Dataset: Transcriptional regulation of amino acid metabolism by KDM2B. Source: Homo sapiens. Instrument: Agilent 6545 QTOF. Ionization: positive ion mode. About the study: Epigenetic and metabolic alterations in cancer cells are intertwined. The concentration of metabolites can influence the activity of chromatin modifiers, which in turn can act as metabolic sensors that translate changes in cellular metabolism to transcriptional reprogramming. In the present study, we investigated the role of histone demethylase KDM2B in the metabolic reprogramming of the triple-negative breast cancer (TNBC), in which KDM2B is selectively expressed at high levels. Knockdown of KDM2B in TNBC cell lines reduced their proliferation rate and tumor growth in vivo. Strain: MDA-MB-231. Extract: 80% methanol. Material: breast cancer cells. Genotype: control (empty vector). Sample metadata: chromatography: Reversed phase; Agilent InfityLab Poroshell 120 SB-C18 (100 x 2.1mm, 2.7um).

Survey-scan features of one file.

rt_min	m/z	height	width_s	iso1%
2.24	282.0055	5.2e5	6	13
2.24	242.0627	4.6e5	5	-
2.24	107.0491	4.4e5	4	-
2.24	266.0326	3.7e5	6	13
2.24	689.0748	3.5e5	4	20
2.24	241.1541	2.9e5	31	-
2.24	109.0649	2.8e5	4	-
2.24	462.0711	2.7e5	4	44
2.24	361.1384	1.7e5	4	-
2.24	193.9863	1.7e5	6	-
2.26	227.1386	4.0e5	6	-
2.26	586.1531	3.5e5	10	25
2.26	313.0235	3.5e5	6	10
2.26	375.2225	1.8e5	4	-
2.26	143.1063	1.6e5	10	-
2.27	327.0791	8.0e5	5	18
2.27	477.1459	3.0e5	4	23
2.27	226.0445	2.9e5	6	-
2.27	208.0630	2.8e5	6	-
2.28	189.1229	3.0e5	6	-
2.28	318.0543	2.0e5	4	-
2.29	262.0377	4.4e5	6	-
2.30	247.1281	5.3e5	4	-
2.30	260.1598	4.5e5	4	10
2.31	383.1119	1.0e6	5	12
2.31	136.9528	2.6e5	39	-
2.33	407.1097	4.3e5	4	20
2.33	366.1326	3.7e5	4	-
2.33	246.1443	2.5e5	4	-
2.34	352.1160	4.3e5	5	17
2.34	405.1437	4.1e5	4	16
2.35	775.2091	4.3e5	5	33
2.36	177.1232	1.1e6	5	8
2.36	360.0822	4.5e5	6	12
2.36	231.0970	1.6e5	4	-
2.37	154.0472	1.2e6	4	-
2.37	114.0551	8.0e5	6	-
2.37	259.0915	4.4e5	5	-
2.37	86.0605	4.1e5	16	-
2.37	233.1489	2.0e5	4	-
